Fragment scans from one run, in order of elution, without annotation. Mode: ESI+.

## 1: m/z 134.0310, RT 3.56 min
77.039 368
79.058 111
89.036 58
89.041 109
95.065 39
104.051 33
106.063 124
106.069 182
107.050 999
107.056 386
108.049 37
116.047 330
116.054 229
117.059 251

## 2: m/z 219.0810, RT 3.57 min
91.053 40
115.053 89
115.060 56
118.065 57
121.077 129
130.068 164
131.062 38
132.047 150
132.081 500
142.067 331
143.073 44
159.095 104
160.076 999
161.081 94

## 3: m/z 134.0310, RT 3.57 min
65.045 97
77.036 242
77.041 566
79.051 187
89.041 126
105.058 317
106.062 214
106.074 143
106.080 145
107.050 999
107.057 303
116.050 943
117.057 156
117.069 88

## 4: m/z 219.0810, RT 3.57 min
115.057 87
118.064 74
118.072 51
121.074 111
121.081 41
130.063 42
130.070 48
132.045 256
132.081 320
133.086 31
142.065 245
159.093 45
160.076 999
161.079 58

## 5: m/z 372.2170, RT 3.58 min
96.078 86
100.115 125
111.042 110
114.093 714
128.076 90
210.148 475
215.061 121
227.175 98
228.161 999
229.162 123
255.052 88
257.109 136
315.067 106
354.192 97

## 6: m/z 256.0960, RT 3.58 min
72.046 46
81.072 66
92.056 57
100.039 82
111.080 66
117.072 40
123.085 55
128.032 67
128.078 45
174.055 999
174.065 272
175.055 157
187.097 43
192.101 44

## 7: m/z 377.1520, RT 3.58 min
91.082 999
93.069 440
95.056 769
111.063 460
120.049 430
135.052 480
136.070 599
138.064 460
239.106 500
277.120 450
289.131 587
323.164 470
327.167 529
360.253 529

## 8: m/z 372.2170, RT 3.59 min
89.060 59
105.070 46
114.091 791
115.093 45
128.072 70
210.145 139
210.155 156
211.153 72
215.051 72
228.161 999
229.178 58
245.183 90
354.190 54
372.218 45

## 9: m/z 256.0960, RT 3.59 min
93.070 125
100.038 106
121.109 113
128.032 254
128.040 106
128.051 164
145.077 111
156.025 118
167.067 108
168.089 125
174.058 999
182.125 108
188.055 108
196.182 134

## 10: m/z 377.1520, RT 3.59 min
121.062 607
155.100 621
166.135 600
175.038 918
182.130 918
288.131 999
289.126 972
289.145 743
296.118 607
317.206 796
337.698 783
343.169 702
359.196 648
375.336 661

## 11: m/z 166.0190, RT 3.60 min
65.037 139
65.041 198
77.038 261
79.052 116
84.960 999
84.965 337
102.038 138
105.033 230
106.072 180
121.026 252
124.089 140
139.046 81
149.022 334
152.060 100

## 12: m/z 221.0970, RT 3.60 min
93.044 200
95.065 196
121.039 461
121.047 402
121.078 264
122.024 640
122.033 152
123.085 154
139.049 999
139.059 350
139.087 273
140.068 185
166.072 164
219.099 142

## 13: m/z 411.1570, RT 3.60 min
112.107 99
147.047 130
164.113 166
169.070 109
200.140 161
211.112 127
213.122 121
213.131 121
227.146 169
227.157 102
261.103 99
393.160 246
393.181 999
394.129 102

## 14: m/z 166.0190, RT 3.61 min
65.039 92
78.046 122
80.049 64
84.961 999
91.055 83
103.063 138
109.054 343
121.029 368
122.062 81
124.105 60
140.063 153
149.027 161
151.044 69
152.064 107

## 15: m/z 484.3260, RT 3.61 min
114.091 576
181.070 115
184.070 167
184.078 257
213.126 115
221.109 138
227.178 999
241.152 162
244.198 228
282.126 127
340.260 423
354.241 249
466.215 275
467.325 129

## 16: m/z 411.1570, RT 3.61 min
104.107 173
144.063 269
164.113 208
200.131 188
207.072 221
227.150 308
266.112 222
280.129 198
296.092 156
357.180 365
365.135 173
393.172 999
394.175 249
411.154 291

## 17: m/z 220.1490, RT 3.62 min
80.047 66
80.053 187
83.083 56
91.055 46
109.076 38
120.080 58
121.042 121
121.077 999
122.078 54
138.098 59
138.107 65
139.088 109
162.128 41
202.093 52

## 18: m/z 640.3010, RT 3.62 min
190.124 336
286.167 110
460.127 105
463.252 174
514.237 202
521.959 99
532.240 518
533.239 121
551.238 172
586.275 321
586.294 306
604.293 250
622.309 999
623.318 448

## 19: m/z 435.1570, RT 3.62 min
151.135 116
156.114 175
175.118 411
175.128 157
229.151 109
243.128 163
261.126 202
261.139 248
262.134 116
271.181 178
288.204 999
315.145 131
331.137 292
363.178 87

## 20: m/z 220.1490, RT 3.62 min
80.049 135
83.085 113
91.056 186
120.081 94
121.075 999
121.085 287
138.100 74
138.107 154
139.049 71
139.088 77
157.104 62
174.061 65
174.131 59
203.075 69

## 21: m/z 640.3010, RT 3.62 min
190.121 155
234.158 115
259.120 86
315.071 115
532.239 178
536.254 107
582.305 105
587.296 97
596.225 97
604.294 284
622.310 556
623.292 100
623.321 237
640.311 999

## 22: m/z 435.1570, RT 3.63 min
86.100 73
149.023 132
175.118 366
175.127 109
208.074 115
253.168 81
261.133 282
262.094 94
269.185 73
288.204 999
331.138 271
388.099 92
418.206 104
418.252 90

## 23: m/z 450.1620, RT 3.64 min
104.107 258
104.117 45
146.982 45
267.125 150
364.127 22
391.115 999
392.117 130

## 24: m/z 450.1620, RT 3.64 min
72.078 27
86.098 42
104.107 365
105.114 35
128.111 30
146.982 55
249.124 23
267.119 71
267.132 21
268.128 42
391.113 999
392.114 102

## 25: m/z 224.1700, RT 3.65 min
79.062 119
83.087 134
97.969 248
121.064 102
124.044 98
124.055 106
124.113 999
124.900 184
125.117 100
141.963 171
149.020 98
157.061 127
168.090 115
210.122 117

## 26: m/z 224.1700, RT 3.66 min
79.056 310
81.075 374
97.947 152
97.969 276
112.084 177
118.073 168
124.038 177
124.110 999
124.118 794
125.098 408
137.964 192
141.939 155
142.911 177
147.010 146

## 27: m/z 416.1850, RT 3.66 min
103.041 793
104.076 602
116.077 852
128.078 749
130.095 926
147.050 837
171.094 749
215.054 779
223.110 705
256.100 661
271.189 631
285.135 646
329.193 999
399.249 926

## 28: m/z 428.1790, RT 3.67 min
86.100 71
104.105 361
104.111 402
125.009 71
125.087 53
166.125 50
184.075 999
185.094 93
232.062 56
280.129 55
347.167 50
394.306 59
410.187 97
411.208 53

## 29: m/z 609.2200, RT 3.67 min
86.095 480
190.117 432
223.158 538
383.078 413
447.182 903
464.277 384
474.119 413
540.331 423
549.288 999
551.174 500
552.291 777
592.278 509
592.304 464
593.228 404

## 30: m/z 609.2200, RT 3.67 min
190.126 692
268.051 741
373.164 596
377.076 692
390.115 661
429.179 806
436.663 789
441.185 661
447.185 741
527.152 692
534.094 725
592.236 999
592.328 757
599.590 886

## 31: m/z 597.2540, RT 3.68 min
157.064 541
159.077 670
184.076 694
201.062 588
216.066 999
269.068 435
428.078 682
436.135 529
438.153 458
488.165 447
579.172 541
579.263 447
581.198 635
592.223 670

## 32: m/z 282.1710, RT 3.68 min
67.061 190
112.041 202
112.116 190
115.991 258
154.066 156
154.076 189
156.080 156
159.985 325
164.105 397
182.062 296
200.069 999
200.083 178
201.077 246
246.197 210

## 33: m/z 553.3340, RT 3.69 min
192.106 197
207.065 172
244.150 194
245.116 399
293.119 293
310.211 179
343.163 168
351.248 201
375.079 197
392.171 205
392.184 205
509.281 216
535.366 999
536.375 168

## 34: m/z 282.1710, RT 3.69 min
110.079 81
118.070 85
119.088 91
119.092 187
137.099 131
138.102 115
149.021 129
154.063 141
165.105 95
182.061 164
200.070 999
200.128 84
201.075 154
223.990 96

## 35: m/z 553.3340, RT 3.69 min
174.036 278
178.123 533
189.075 396
208.139 344
211.159 339
244.151 999
244.164 495
245.114 372
277.072 542
368.273 358
392.173 457
457.234 259
477.699 603
537.299 269

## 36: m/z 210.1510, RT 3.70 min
55.054 152
70.063 220
109.081 270
112.113 430
128.028 171
128.036 999
128.046 192
129.047 162
136.112 138
138.129 176
153.069 185
154.071 262
154.080 224
165.073 239

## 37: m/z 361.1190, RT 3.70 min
126.056 958
129.055 481
137.102 435
160.048 496
174.126 488
244.065 465
262.090 450
262.112 496
275.117 656
299.141 557
304.150 754
317.123 999
317.151 458
326.215 481

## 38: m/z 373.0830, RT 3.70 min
86.094 70
86.100 138
101.025 70
112.112 58
131.119 56
181.050 69
197.125 78
215.051 999
215.063 395
242.143 62
242.154 248
243.148 75
273.094 68
292.118 73

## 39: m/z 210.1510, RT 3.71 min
70.063 331
79.058 167
83.085 164
86.097 271
104.056 116
108.082 116
112.113 458
115.060 155
128.034 999
138.133 211
139.045 109
165.067 301
165.157 127
182.082 314

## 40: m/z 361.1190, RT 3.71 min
121.070 493
144.071 563
172.029 443
173.076 528
201.103 500
205.111 493
231.093 627
233.165 556
262.113 999
275.109 712
303.145 893
304.154 521
321.144 873
344.203 936

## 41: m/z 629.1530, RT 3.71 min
189.033 70
322.171 24
349.092 42
364.119 27
455.157 22
463.124 999
464.127 133
506.150 30
533.121 21
565.233 22

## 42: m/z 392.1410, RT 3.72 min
97.035 619
108.051 537
144.071 486
149.025 999
180.102 852
195.159 563
209.055 483
213.008 503
226.148 623
244.152 472
292.120 603
374.139 583
375.216 503
375.245 503

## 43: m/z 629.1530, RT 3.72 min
70.066 47
96.053 38
214.160 56
287.208 59
294.197 45
346.023 53
349.089 56
432.206 39
462.142 59
463.123 999
464.120 132
567.179 43
584.269 38
620.327 41

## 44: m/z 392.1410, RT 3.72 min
126.053 661
149.020 999
149.031 654
180.098 453
180.107 385
183.082 394
215.145 514
221.061 837
226.144 619
229.096 464
244.151 542
259.081 443
370.256 450
375.079 397

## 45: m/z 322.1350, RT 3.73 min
79.057 85
81.072 116
101.027 72
129.074 76
146.062 66
149.025 84
152.063 98
167.081 252
167.088 538
201.093 77
211.078 641
212.077 96
229.085 999
240.127 62

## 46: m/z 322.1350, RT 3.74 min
110.094 61
149.028 58
152.099 55
167.078 60
167.085 199
169.073 55
193.066 125
194.117 68
195.087 84
211.076 634
229.086 999
230.089 82
247.097 105
259.125 60

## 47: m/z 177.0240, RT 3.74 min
77.038 179
77.046 102
79.050 212
79.055 128
89.038 77
103.053 930
103.059 474
115.054 131
117.057 163
131.049 999
131.089 116
132.058 90
132.080 87
150.060 134

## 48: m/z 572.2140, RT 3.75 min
178.131 21
208.132 22
244.155 166
262.167 20
374.156 52
392.171 140
393.173 41
536.204 37
536.228 69
537.220 25
554.224 999
555.206 44
555.235 180
572.208 24

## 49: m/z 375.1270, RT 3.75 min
152.074 67
200.094 118
200.105 61
201.105 239
225.103 999
226.110 153
227.026 59
253.100 106
271.109 93
294.136 80
299.101 112
317.114 70
347.162 79
358.223 126

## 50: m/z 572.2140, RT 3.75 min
178.131 23
190.125 27
244.154 191
244.166 53
374.156 68
392.167 133
392.179 45
393.173 29
536.201 34
536.225 68
537.224 36
554.223 999
555.228 256

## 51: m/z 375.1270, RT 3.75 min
70.064 59
201.104 302
225.102 999
225.114 210
226.114 138
227.033 130
245.129 149
271.108 83
271.122 111
276.128 59
299.100 86
299.115 68
317.119 61
375.126 151

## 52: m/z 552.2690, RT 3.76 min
132.111 55
244.162 58
265.091 216
281.033 44
291.062 53
434.311 45
492.269 161
509.290 999
510.280 85
510.304 92
518.242 61
534.410 61
535.267 141
535.305 42

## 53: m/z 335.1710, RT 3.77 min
83.087 96
112.113 999
124.117 114
149.026 425
189.070 195
189.149 139
206.094 160
235.136 106
253.119 174
262.187 120
272.155 110
289.188 116
290.168 119
317.192 194

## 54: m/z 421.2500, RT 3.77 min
110.073 511
112.110 877
147.066 573
150.087 597
189.102 719
198.052 621
236.165 524
291.211 694
297.166 646
319.153 999
321.079 573
332.220 524
352.150 548
378.182 500

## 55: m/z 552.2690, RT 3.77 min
127.044 106
173.131 105
244.159 154
265.084 226
378.191 130
391.217 123
392.174 120
405.155 152
406.157 156
475.238 146
492.258 169
509.286 999
510.294 495
534.266 106

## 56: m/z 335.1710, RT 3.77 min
112.107 275
112.114 999
121.081 134
149.023 590
149.078 226
171.106 156
189.068 210
225.054 282
252.136 136
253.125 287
272.153 349
317.180 223
318.163 138
318.208 136

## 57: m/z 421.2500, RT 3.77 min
130.094 168
149.022 214
237.124 147
259.999 182
264.078 144
267.152 135
283.066 144
287.066 182
294.134 153
322.134 132
323.158 141
339.140 132
404.162 218
421.249 999

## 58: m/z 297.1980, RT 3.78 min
93.071 323
107.087 312
114.103 999
121.102 339
131.083 176
149.095 404
180.173 180
219.187 204
220.169 479
221.179 228
237.193 237
238.181 654
262.198 215
280.223 215

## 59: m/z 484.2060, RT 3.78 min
104.107 482
184.074 999
184.084 192
197.099 35
227.183 43
286.116 43
309.198 35
313.170 45
396.206 65
406.167 33
419.217 52
466.224 80
467.332 38
484.213 111

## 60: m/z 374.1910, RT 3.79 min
86.094 433
86.098 383
102.054 464
121.073 486
132.107 547
156.063 445
158.117 445
161.103 388
185.084 470
197.127 999
215.140 809
231.106 413
238.073 731
243.135 579

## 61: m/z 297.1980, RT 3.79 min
93.070 328
107.048 240
107.086 708
114.103 999
121.100 319
131.086 274
149.096 673
180.179 429
216.072 344
220.172 578
222.193 330
237.197 604
238.179 739
262.197 254

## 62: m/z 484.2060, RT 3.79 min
104.108 748
125.005 84
127.043 95
178.139 81
184.073 999
184.086 213
227.185 109
228.163 81
235.108 81
293.708 87
368.224 95
415.200 84
447.118 100
467.230 202

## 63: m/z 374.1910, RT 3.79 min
84.043 337
86.096 728
86.102 874
121.067 286
197.130 834
215.139 592
217.186 240
225.103 999
243.133 399
243.158 271
293.137 275
317.120 229
357.151 274
357.211 290

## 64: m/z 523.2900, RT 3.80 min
86.100 29
104.108 282
184.075 154
184.087 62
258.169 21
284.233 33
322.144 24
340.250 145
341.254 74
436.160 22
464.243 999
465.238 95
465.255 148
505.310 22

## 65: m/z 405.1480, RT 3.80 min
130.047 633
149.026 781
149.104 568
205.109 641
226.152 422
231.088 375
261.103 816
289.086 619
305.154 999
305.166 508
343.166 936
369.209 392
369.222 752
387.231 958

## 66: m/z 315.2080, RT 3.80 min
86.096 285
86.104 424
91.054 199
91.061 238
114.106 207
115.089 566
144.053 254
156.102 261
167.107 280
216.108 213
234.108 232
238.182 999
238.195 422
297.164 215

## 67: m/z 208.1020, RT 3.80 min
55.051 34
82.078 44
84.961 642
106.067 31
109.039 31
110.062 31
125.077 32
125.992 35
126.055 999
127.048 36
127.061 106
131.097 34
135.101 30
153.071 45

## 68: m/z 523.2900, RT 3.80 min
104.106 456
105.113 51
173.090 47
184.074 117
207.066 59
244.177 64
248.127 60
273.140 66
293.145 38
340.244 221
340.257 367
341.251 92
464.240 999
465.244 146

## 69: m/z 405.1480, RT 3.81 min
105.039 669
121.068 492
149.026 999
163.088 500
202.062 620
225.090 476
275.114 509
286.129 717
288.138 532
288.155 467
305.149 935
305.172 959
323.137 524
387.226 684

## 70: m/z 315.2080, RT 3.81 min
81.074 195
83.096 198
86.102 217
114.098 234
114.106 181
121.066 203
156.102 301
167.107 198
188.078 215
233.087 246
233.103 239
234.204 171
238.181 999
256.194 193

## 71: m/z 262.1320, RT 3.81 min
104.109 272
107.063 75
125.002 102
134.058 91
158.102 90
162.092 125
166.067 93
174.057 77
175.087 87
180.103 999
181.066 175
181.099 224
181.110 102
184.081 108

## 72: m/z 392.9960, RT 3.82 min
106.077 253
110.059 250
128.070 307
149.021 307
151.041 313
151.097 233
169.118 309
233.041 279
265.154 217
277.073 999
294.137 320
311.132 273
376.176 426
376.231 207

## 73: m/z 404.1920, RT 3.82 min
110.097 132
126.055 514
149.023 147
208.132 449
244.156 223
288.113 97
309.191 159
343.175 415
359.164 96
368.205 607
368.230 141
369.221 151
386.219 999
387.226 404

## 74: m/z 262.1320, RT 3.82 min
79.063 136
121.039 78
148.050 80
163.092 102
166.092 89
176.021 91
180.066 172
180.103 999
181.066 100
181.100 100
181.113 86
184.077 139
226.149 125
244.154 94

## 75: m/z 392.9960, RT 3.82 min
126.053 999
147.043 373
151.045 629
151.083 500
169.114 334
175.088 365
210.154 725
226.154 334
247.088 662
277.078 468
375.174 485
375.217 448
376.170 329
376.185 730

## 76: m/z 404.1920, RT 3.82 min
85.036 138
108.046 138
126.055 352
179.109 96
205.074 159
208.140 324
244.163 138
343.176 176
368.200 160
368.210 398
386.220 999
387.015 114
387.231 134
404.187 164

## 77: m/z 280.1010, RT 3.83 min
145.025 175
149.024 665
163.024 145
201.052 419
202.050 999
214.084 317
215.097 214
226.090 496
238.087 151
244.112 307
252.111 140
262.123 274
263.154 143
280.097 343

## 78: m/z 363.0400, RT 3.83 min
105.074 156
112.117 256
116.068 178
121.068 248
146.068 151
149.023 707
215.048 999
215.057 709
216.152 148
218.123 229
247.062 562
264.130 213
282.175 159
323.150 170

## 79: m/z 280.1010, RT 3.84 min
145.030 118
149.019 431
149.026 255
169.098 117
188.102 111
198.066 152
201.049 167
202.051 999
213.080 143
214.088 183
226.087 619
234.128 199
252.111 105
262.125 285

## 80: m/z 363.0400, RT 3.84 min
98.063 76
98.104 131
116.074 152
144.079 76
149.021 83
214.144 173
215.054 999
216.058 148
219.154 81
225.078 140
247.061 163
327.251 95
328.168 73
345.139 72

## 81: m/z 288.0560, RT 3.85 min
91.053 151
101.940 146
116.080 224
122.023 170
131.068 216
132.048 159
147.051 271
147.068 130
188.072 999
196.090 182
206.084 594
206.114 154
259.079 196
271.183 183

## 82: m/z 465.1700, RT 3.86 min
207.071 104
313.192 52
333.008 80
349.177 72
352.215 54
366.234 114
368.679 81
395.218 70
407.188 999
407.214 191
408.188 126
408.202 86
430.530 94
448.150 57

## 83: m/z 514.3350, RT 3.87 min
100.111 999
100.119 362
220.101 135
231.097 86
233.121 90
325.698 78
358.213 96
386.055 80
389.224 122
433.079 80
484.672 82
496.260 173
497.191 86
497.212 80

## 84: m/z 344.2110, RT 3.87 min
86.100 620
109.100 547
109.106 487
121.065 364
153.101 233
170.118 999
181.008 227
217.135 204
226.153 341
231.082 216
244.154 224
262.112 469
262.174 239
268.100 201

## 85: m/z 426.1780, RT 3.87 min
86.096 336
98.063 482
169.131 301
180.102 999
215.054 240
249.123 524
263.144 292
271.094 886
279.091 388
296.102 300
313.115 492
327.131 240
367.085 244
409.216 344

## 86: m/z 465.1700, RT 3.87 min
152.036 104
220.095 67
233.166 70
283.101 80
319.137 93
324.088 74
326.152 110
401.123 84
407.190 999
408.182 84
408.211 71
447.175 78
447.224 87
448.230 81

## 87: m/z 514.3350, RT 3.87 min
83.092 132
100.112 999
100.120 213
101.118 173
121.019 147
192.079 153
231.100 158
237.151 155
245.118 135
288.168 129
342.238 126
415.252 130
457.106 144
460.256 182

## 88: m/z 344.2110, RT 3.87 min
86.097 310
109.100 606
109.106 802
121.063 188
124.115 197
142.124 219
152.108 344
153.088 274
170.119 999
184.141 230
197.027 166
262.096 199
262.107 432
300.142 181

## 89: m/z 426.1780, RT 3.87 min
149.022 144
165.096 132
180.101 999
207.155 193
243.100 173
259.095 173
268.178 128
271.096 470
271.111 168
281.079 153
313.121 147
354.120 148
390.159 166
408.171 161

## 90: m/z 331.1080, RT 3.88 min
157.086 194
165.095 102
186.153 82
199.095 95
211.091 157
215.055 637
215.128 119
216.132 76
219.135 76
227.090 999
227.103 140
249.127 78
250.108 133
250.146 76

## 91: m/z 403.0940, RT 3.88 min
96.044 33
149.024 32
157.047 33
190.127 32
207.074 31
217.097 62
229.069 999
230.078 64
237.078 31
269.097 58
269.108 31
287.111 66
323.235 48
386.249 32

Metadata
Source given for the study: cover crops
Preparation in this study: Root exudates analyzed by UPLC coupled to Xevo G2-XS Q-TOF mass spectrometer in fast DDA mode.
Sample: material: root exudate
Project: CoverCrop RootExudates LCMS/MS DDA
